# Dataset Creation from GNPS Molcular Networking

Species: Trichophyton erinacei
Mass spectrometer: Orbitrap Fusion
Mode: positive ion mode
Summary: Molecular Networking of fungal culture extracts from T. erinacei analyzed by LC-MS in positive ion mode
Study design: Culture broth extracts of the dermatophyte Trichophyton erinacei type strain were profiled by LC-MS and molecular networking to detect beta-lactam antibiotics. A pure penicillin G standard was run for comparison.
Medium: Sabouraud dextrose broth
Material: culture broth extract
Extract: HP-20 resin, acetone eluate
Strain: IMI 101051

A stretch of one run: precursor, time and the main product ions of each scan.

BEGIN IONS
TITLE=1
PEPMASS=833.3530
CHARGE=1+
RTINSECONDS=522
824.596 13
817.440 14
816.271 100
815.352 79
810.734 14
809.633 10
798.294 31
797.247 30
790.255 20
785.309 11
779.259 12
767.320 23
759.201 12
736.419 17
726.497 20
701.266 13
689.221 16
662.377 13
540.229 15
515.085 11
491.084 17
382.136 15
END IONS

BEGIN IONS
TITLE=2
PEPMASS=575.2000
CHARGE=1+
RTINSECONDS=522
558.266 55
557.191 100
556.229 63
548.267 34
547.184 15
546.164 13
545.219 11
544.325 16
539.184 31
538.107 12
532.207 14
531.139 15
528.230 14
526.091 15
511.103 11
508.074 11
504.219 13
473.126 10
449.223 14
431.128 16
430.284 11
376.012 13
END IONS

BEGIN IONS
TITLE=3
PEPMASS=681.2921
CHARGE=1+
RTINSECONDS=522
662.943 3
624.373 4
607.130 4
606.221 11
568.120 8
513.114 3
512.191 35
511.228 100
495.139 3
494.082 7
493.197 20
452.148 6
396.226 58
368.261 5
343.232 16
339.213 7
311.142 11
286.091 45
253.974 6
236.882 5
198.161 5
197.227 4
END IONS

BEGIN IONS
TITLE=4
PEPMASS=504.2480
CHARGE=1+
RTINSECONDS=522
494.666 4
491.202 4
487.153 20
486.217 100
485.410 4
477.344 3
476.297 21
459.417 8
458.277 16
446.212 3
431.188 4
429.172 13
401.158 3
391.190 3
372.362 3
348.407 3
339.205 12
336.104 6
334.070 18
318.261 4
282.354 4
245.212 3
END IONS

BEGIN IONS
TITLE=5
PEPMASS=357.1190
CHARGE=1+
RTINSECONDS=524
340.033 2
339.067 18
329.119 2
314.071 5
297.115 12
283.050 3
244.084 13
243.118 100
242.140 7
198.055 3
END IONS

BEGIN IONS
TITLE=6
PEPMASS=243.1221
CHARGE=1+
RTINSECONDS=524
227.101 3
226.146 23
216.067 14
214.099 6
201.045 9
200.083 74
199.076 15
198.092 75
173.037 14
172.078 100
END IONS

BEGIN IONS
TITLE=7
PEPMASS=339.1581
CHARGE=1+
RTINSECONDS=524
321.048 14
312.180 3
311.048 8
297.084 14
296.119 34
295.297 3
294.179 3
293.031 2
283.146 3
279.112 2
278.037 19
270.948 3
269.207 10
268.091 20
250.110 4
243.929 20
243.054 100
239.115 3
227.004 3
226.052 3
200.177 3
97.055 8
END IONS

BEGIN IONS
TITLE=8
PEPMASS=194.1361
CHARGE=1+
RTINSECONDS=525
190.007 4
179.129 4
176.058 21
175.099 35
167.036 7
166.066 100
165.046 61
153.075 6
152.120 18
150.999 6
149.964 10
149.139 9
148.041 8
147.186 6
138.063 33
134.050 6
133.022 14
122.916 6
105.030 6
98.002 9
81.099 7
70.060 21
END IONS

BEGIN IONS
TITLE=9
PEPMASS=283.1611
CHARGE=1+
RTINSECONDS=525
266.099 7
265.119 22
255.051 3
254.079 2
253.064 3
248.086 5
247.081 22
240.056 19
239.084 100
238.167 2
237.106 6
236.104 8
235.138 27
224.138 2
223.127 11
222.109 2
212.117 4
211.141 22
195.096 3
167.031 3
END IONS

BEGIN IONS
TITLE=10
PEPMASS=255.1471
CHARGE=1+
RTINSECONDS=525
238.118 5
237.144 11
236.079 4
228.114 12
227.143 25
226.122 9
213.973 2
213.062 23
212.097 100
210.054 4
209.147 4
208.163 3
199.082 8
198.099 5
184.042 2
136.086 5
108.062 3
83.980 3
END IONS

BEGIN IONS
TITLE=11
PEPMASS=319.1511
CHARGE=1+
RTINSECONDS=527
292.139 6
291.190 30
263.087 3
236.106 3
235.145 21
223.082 6
222.162 8
221.157 3
209.142 14
207.052 3
195.146 11
194.189 100
181.120 8
167.123 4
166.129 19
164.089 7
153.049 7
151.081 5
139.127 3
126.050 3
125.083 3
109.035 9
END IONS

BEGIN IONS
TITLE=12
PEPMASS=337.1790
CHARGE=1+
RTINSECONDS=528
320.052 3
319.161 26
310.154 4
309.209 100
308.146 2
307.167 12
223.167 4
211.197 5
END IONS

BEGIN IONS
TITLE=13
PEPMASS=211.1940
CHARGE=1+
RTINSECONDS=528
195.069 4
194.058 24
184.221 8
183.160 100
166.135 12
155.128 20
138.104 10
136.110 3
86.045 11
69.987 36
END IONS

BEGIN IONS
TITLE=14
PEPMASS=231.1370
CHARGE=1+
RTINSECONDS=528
213.120 5
203.105 7
196.030 2
195.077 15
188.076 5
187.075 10
186.051 11
185.080 100
167.126 3
160.100 6
159.107 58
130.101 7
END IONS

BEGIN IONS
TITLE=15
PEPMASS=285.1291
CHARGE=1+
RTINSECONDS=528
268.112 12
267.121 18
258.130 3
257.147 3
256.130 2
250.183 3
243.019 2
242.081 5
241.145 5
224.073 2
223.051 2
201.175 7
199.159 3
187.034 4
186.095 9
185.112 100
169.136 2
83.085 3
END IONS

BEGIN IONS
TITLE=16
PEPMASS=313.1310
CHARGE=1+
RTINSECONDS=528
296.114 30
295.136 24
294.110 18
286.043 19
285.140 36
284.135 23
270.126 16
269.138 44
268.079 35
267.125 51
252.054 19
243.047 46
242.113 14
241.183 15
231.064 63
224.176 17
215.171 16
206.036 29
188.033 13
186.018 16
185.124 100
168.150 32
END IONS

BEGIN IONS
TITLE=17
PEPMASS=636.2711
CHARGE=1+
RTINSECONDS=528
626.971 3
620.514 3
619.158 21
618.224 100
617.237 17
608.232 5
601.343 4
600.231 14
592.116 4
591.316 5
582.346 13
574.172 3
570.294 15
569.119 3
562.170 4
561.279 10
548.288 3
521.298 3
509.286 3
504.064 4
492.157 5
413.093 3
END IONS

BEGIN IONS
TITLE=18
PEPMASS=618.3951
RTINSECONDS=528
608.226 10
604.467 12
602.142 13
601.289 16
600.286 27
597.170 5
590.215 4
583.312 3
582.272 19
581.305 4
571.241 11
570.161 50
568.827 100
559.837 8
533.426 23
519.616 4
481.263 5
479.990 4
463.118 8
451.993 5
415.139 7
372.206 3
END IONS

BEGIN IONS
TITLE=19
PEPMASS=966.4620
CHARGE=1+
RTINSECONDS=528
949.450 15
948.361 10
940.753 7
939.526 62
938.531 100
921.540 6
895.470 17
894.525 26
877.348 3
870.492 2
853.205 4
852.356 10
851.475 27
824.472 4
823.449 9
791.405 3
747.761 2
701.208 3
699.146 2
681.127 2
573.338 3
505.295 2
END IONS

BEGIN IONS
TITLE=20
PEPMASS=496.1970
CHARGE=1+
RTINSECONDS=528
479.148 10
478.189 100
477.278 10
460.198 26
442.138 8
431.143 3
430.195 38
352.143 12
END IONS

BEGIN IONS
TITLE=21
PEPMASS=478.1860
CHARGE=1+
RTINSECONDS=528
461.173 17
460.178 69
459.363 4
450.238 3
443.132 12
442.155 43
432.105 4
431.131 23
430.138 100
386.229 2
END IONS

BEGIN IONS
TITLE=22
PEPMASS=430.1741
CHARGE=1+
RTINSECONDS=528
413.134 21
412.214 10
401.110 11
386.139 3
385.160 16
384.193 43
362.035 6
307.243 4
284.118 22
283.103 100
266.043 4
244.117 14
243.176 5
211.124 7
210.171 39
199.090 3
198.042 13
188.022 8
171.106 8
166.085 3
154.045 3
143.083 5
END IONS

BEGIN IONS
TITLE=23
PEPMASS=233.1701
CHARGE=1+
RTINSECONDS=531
216.056 10
215.027 24
206.054 4
205.070 13
197.952 4
188.963 5
188.146 54
187.084 35
179.991 2
171.053 10
170.089 91
161.992 3
158.093 3
148.028 4
144.094 6
121.099 3
120.058 100
86.051 65
67.988 5
END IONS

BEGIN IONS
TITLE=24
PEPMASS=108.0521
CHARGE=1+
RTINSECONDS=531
80.156 100
END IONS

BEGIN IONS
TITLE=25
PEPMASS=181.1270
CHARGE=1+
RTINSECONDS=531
162.084 3
153.102 15
152.067 3
150.138 15
139.092 37
136.119 3
124.980 6
124.085 4
111.964 5
101.015 9
93.998 3
84.072 7
83.033 5
79.968 28
70.071 100
68.082 3
END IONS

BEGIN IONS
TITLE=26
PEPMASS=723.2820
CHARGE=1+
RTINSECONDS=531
714.530 16
707.873 15
706.233 53
705.280 100
704.248 71
698.491 14
696.252 22
694.129 41
692.349 16
688.214 32
687.203 62
686.266 42
678.248 27
669.165 31
658.088 37
657.407 31
656.213 19
632.740 15
608.323 75
480.274 27
464.100 17
383.070 15
END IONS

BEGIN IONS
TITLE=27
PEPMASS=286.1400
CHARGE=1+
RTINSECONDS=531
211.057 3
189.103 13
173.989 3
173.049 38
172.057 9
171.114 100
156.930 2
143.030 14
116.034 66
END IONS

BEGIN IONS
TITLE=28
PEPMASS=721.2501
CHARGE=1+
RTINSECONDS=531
704.288 75
703.245 100
697.634 19
689.968 18
686.224 38
685.281 61
678.277 20
677.306 16
676.082 15
668.270 19
667.293 13
658.347 23
657.440 31
656.344 34
655.230 30
641.036 13
631.208 13
623.620 46
607.974 18
595.332 17
550.139 16
426.270 14
END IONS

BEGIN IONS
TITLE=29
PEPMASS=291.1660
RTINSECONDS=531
274.086 26
273.082 65
272.111 100
264.058 8
263.108 66
262.105 52
261.066 12
249.153 42
248.148 29
247.106 12
246.159 17
245.139 31
244.133 17
235.127 52
234.098 8
231.065 10
225.047 14
221.254 9
219.055 13
217.275 9
191.113 8
165.116 45
END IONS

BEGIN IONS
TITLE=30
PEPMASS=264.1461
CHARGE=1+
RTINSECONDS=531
262.083 32
261.028 14
250.019 27
249.071 86
248.083 26
247.170 100
246.079 64
245.080 47
236.098 38
235.061 55
233.125 28
223.098 14
222.135 17
221.130 62
220.074 45
219.182 88
218.203 41
217.080 32
209.070 16
207.045 19
192.190 20
174.012 18
END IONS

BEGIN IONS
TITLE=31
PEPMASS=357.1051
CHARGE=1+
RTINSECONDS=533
340.100 3
339.084 12
338.216 2
329.158 5
328.118 2
314.995 2
314.156 7
311.123 2
297.107 7
283.097 4
244.057 15
243.108 100
242.070 4
198.102 3
END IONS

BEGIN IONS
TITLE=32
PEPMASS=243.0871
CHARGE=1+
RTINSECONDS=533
226.987 9
226.079 29
216.129 11
215.115 2
201.056 9
200.105 72
199.070 12
198.084 69
173.161 11
172.129 100
END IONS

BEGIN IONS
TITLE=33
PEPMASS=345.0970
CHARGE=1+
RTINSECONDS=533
334.191 2
328.040 8
327.118 16
326.110 4
317.251 7
302.996 2
298.986 3
285.039 5
257.154 3
244.016 11
243.087 100
229.982 5
225.164 3
214.986 2
END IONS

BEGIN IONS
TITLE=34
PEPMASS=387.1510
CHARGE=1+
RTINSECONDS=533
370.112 20
369.181 100
368.198 6
360.099 9
359.208 30
358.269 6
357.136 7
351.119 4
345.067 3
344.093 3
343.095 3
342.216 7
341.169 8
340.124 5
339.226 6
331.120 15
327.152 4
326.172 3
325.208 5
314.145 3
313.135 6
243.069 4
END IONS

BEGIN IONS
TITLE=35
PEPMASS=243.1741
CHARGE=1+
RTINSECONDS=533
226.031 11
225.096 90
216.035 10
215.168 100
197.170 7
187.123 3
110.000 2
END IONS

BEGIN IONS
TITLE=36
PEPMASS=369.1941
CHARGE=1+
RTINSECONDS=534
352.237 21
351.173 100
350.311 8
342.065 7
341.164 37
333.108 5
325.979 5
325.219 23
324.094 35
323.092 22
321.251 5
313.107 38
308.106 22
307.195 54
305.225 5
299.699 4
299.076 6
290.097 9
262.151 5
242.998 7
240.215 13
228.138 5
END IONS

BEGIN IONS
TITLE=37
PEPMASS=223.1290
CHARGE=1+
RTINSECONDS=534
219.116 3
218.071 3
213.005 2
207.115 5
206.091 16
205.132 11
204.125 10
196.082 5
195.058 30
194.130 6
185.924 3
185.089 16
178.039 3
176.122 5
168.893 3
167.969 16
167.004 100
137.031 9
END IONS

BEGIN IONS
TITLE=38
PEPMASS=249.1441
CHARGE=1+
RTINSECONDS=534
232.165 14
231.153 14
230.124 10
223.026 10
222.137 37
221.142 90
220.098 16
213.082 5
208.004 17
207.087 48
206.140 53
205.257 7
204.131 13
203.154 11
195.100 15
194.095 10
193.071 35
192.055 6
190.117 17
189.172 100
167.061 22
120.080 8
END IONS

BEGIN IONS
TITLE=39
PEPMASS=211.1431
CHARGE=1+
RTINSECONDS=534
207.107 29
206.174 100
205.123 86
204.166 3
203.023 2
201.026 3
195.179 7
194.049 6
193.041 40
191.964 3
185.061 6
184.014 4
183.099 24
170.203 4
169.102 22
168.070 2
166.999 12
165.088 3
164.113 5
153.899 2
148.018 2
130.061 2
END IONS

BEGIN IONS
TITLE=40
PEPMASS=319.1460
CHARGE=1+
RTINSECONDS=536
301.141 4
292.137 11
291.153 39
273.225 5
263.133 8
249.044 4
235.150 27
223.091 6
222.103 10
221.125 3
209.107 15
195.046 13
194.138 100
181.203 12
167.087 6
166.117 18
165.074 3
164.110 16
153.107 10
139.142 3
126.088 4
109.084 5
END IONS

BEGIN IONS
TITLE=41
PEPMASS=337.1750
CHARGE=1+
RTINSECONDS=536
320.122 5
319.180 37
318.147 8
309.966 7
309.144 100
308.123 5
307.183 11
293.057 2
292.167 3
291.167 5
290.183 5
289.161 8
281.159 3
279.137 2
265.111 2
223.165 3
221.142 7
211.098 6
167.085 2
END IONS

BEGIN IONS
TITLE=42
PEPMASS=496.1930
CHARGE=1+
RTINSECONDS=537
487.513 3
479.148 19
478.187 100
477.185 17
469.005 3
468.089 7
467.147 5
460.228 29
451.309 4
450.140 4
449.232 2
442.146 10
431.061 3
430.133 50
382.214 3
366.232 3
354.027 2
352.111 15
303.112 3
END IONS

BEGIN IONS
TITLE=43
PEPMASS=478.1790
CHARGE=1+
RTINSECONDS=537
461.201 21
460.167 79
459.212 9
451.066 4
450.132 3
448.969 3
443.210 14
442.148 39
433.130 3
432.198 3
431.100 22
430.165 100
411.140 2
331.291 4
286.046 2
END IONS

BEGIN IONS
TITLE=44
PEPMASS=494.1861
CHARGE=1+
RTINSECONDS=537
477.223 34
476.184 100
467.090 11
466.278 20
459.100 8
458.208 14
451.182 5
449.172 5
448.253 17
437.303 6
434.955 7
430.191 7
427.994 11
412.099 5
406.687 6
397.172 7
381.086 9
380.045 5
377.203 5
363.194 6
350.121 5
324.255 6
END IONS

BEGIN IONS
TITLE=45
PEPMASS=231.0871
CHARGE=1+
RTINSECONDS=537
213.063 7
203.111 7
196.169 2
195.079 15
188.039 5
187.132 7
186.163 9
185.119 100
170.125 4
160.085 3
159.052 68
132.163 2
130.073 8
END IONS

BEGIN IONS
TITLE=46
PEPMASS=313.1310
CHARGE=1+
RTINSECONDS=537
296.116 74
295.088 81
294.160 37
286.160 42
285.163 100
284.115 89
270.217 46
269.144 62
268.124 48
267.144 58
266.097 57
257.099 23
256.071 47
252.059 23
243.049 45
231.083 30
224.203 21
223.157 20
186.079 20
185.107 82
168.139 24
165.157 31
END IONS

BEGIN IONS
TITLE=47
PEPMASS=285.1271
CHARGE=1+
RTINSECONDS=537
268.035 27
267.141 46
266.119 10
258.123 13
257.098 62
256.024 13
249.213 9
242.979 6
241.066 8
240.123 10
239.156 6
238.279 6
222.129 7
215.003 6
207.186 12
201.157 12
199.152 5
185.953 9
185.079 100
169.092 7
159.049 6
83.039 7
END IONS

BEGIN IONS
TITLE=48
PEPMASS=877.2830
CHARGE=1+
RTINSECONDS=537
867.692 18
860.236 43
859.223 100
858.341 47
849.441 17
842.263 22
841.320 63
840.140 43
833.591 16
832.385 22
822.922 18
812.267 13
811.296 38
810.321 24
805.399 16
801.191 14
792.907 14
762.339 14
733.364 12
704.286 13
667.329 15
589.282 14
END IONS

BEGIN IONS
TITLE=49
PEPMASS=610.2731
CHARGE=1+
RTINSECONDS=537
594.188 6
593.292 15
592.219 100
591.223 7
582.289 17
581.265 11
564.319 9
552.649 7
521.182 12
493.335 64
466.147 11
465.253 15
464.137 15
456.253 6
454.171 16
438.221 20
436.190 8
383.135 40
364.997 7
351.165 14
286.086 10
183.103 8
END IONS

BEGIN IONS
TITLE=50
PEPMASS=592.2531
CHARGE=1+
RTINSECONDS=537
575.244 37
574.257 100
565.247 17
564.348 89
518.046 16
505.117 10
495.145 5
494.054 6
493.042 7
490.166 13
481.273 29
479.189 7
478.033 6
477.423 8
451.192 17
450.210 39
426.167 6
421.281 7
404.945 16
379.115 10
365.216 7
311.011 8
END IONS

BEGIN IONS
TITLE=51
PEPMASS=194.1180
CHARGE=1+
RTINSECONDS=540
179.068 8
176.207 3
175.138 14
167.075 7
166.098 84
165.065 100
164.056 7
152.083 3
151.046 5
150.151 9
149.091 4
139.104 2
138.079 44
137.147 6
136.031 3
123.028 2
110.133 6
98.117 17
95.134 2
85.933 4
70.058 5
END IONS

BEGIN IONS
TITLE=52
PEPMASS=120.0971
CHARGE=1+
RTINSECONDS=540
103.121 45
94.162 9
93.069 100
90.979 17
END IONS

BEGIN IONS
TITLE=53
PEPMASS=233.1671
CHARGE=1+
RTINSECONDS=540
216.065 8
215.140 26
206.222 6
205.162 17
204.147 7
203.066 4
197.087 5
189.190 8
188.122 63
187.140 36
186.207 5
173.022 12
171.157 9
170.099 79
162.101 5
160.940 5
148.121 5
144.082 32
136.163 7
121.029 10
120.095 100
86.055 69
END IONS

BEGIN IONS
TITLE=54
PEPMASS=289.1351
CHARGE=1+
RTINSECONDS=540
272.119 19
271.092 100
270.126 2
260.087 10
259.144 61
254.084 5
253.062 27
246.084 9
245.121 3
241.104 3
229.131 6
228.144 4
227.140 9
225.149 4
216.111 2
201.121 4
199.039 2
187.137 6
185.017 7
120.124 2
END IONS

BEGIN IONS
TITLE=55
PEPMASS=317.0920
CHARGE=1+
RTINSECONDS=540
300.101 4
299.093 10
298.101 4
290.161 2
289.167 9
273.040 3
272.063 16
271.093 100
270.096 3
245.113 2
END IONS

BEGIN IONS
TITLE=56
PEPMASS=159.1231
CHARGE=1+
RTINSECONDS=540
141.998 13
132.121 29
131.092 14
130.057 100
118.044 5
END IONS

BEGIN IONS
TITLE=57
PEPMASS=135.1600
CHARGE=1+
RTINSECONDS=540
120.125 44
114.897 9
108.112 89
107.105 100
94.054 44
91.019 16
79.984 20
END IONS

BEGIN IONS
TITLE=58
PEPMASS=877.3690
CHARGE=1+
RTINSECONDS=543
860.016 2
859.371 5
850.384 27
849.359 100
831.339 3
731.249 7
730.339 42
713.394 2
673.157 5
640.247 4
612.305 3
560.228 3
463.289 15
416.148 3
415.231 9
406.192 6
388.173 3
387.177 6
378.101 2
END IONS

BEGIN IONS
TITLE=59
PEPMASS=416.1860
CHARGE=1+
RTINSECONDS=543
387.216 3
342.125 12
341.209 100
314.147 7
313.199 54
245.863 3
242.868 2
242.109 18
171.940 2
171.011 9
END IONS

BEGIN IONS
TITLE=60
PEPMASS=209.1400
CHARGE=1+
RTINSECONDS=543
193.937 5
193.175 8
192.188 7
182.147 62
181.139 84
180.131 27
167.993 28
167.079 24
166.140 10
165.046 6
164.115 36
162.034 18
153.943 15
152.112 8
146.153 15
141.907 5
141.023 61
140.104 100
123.088 11
103.931 6
98.103 17
86.090 10
END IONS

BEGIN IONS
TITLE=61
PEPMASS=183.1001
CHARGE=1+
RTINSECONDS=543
178.990 17
177.082 12
167.064 7
165.904 14
165.020 21
164.101 26
156.159 5
155.064 96
154.181 100
141.068 15
111.044 8
54.943 5
END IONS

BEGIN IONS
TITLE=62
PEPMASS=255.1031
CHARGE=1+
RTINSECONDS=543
248.034 2
229.997 3
210.999 3
210.121 16
209.107 100
184.064 13
183.128 95
182.079 65
END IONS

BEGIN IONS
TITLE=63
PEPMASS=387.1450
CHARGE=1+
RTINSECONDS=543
370.167 20
369.215 100
368.304 6
360.113 6
359.170 11
358.169 3
351.053 3
343.161 3
342.175 5
341.179 4
340.166 3
327.099 3
243.133 4
END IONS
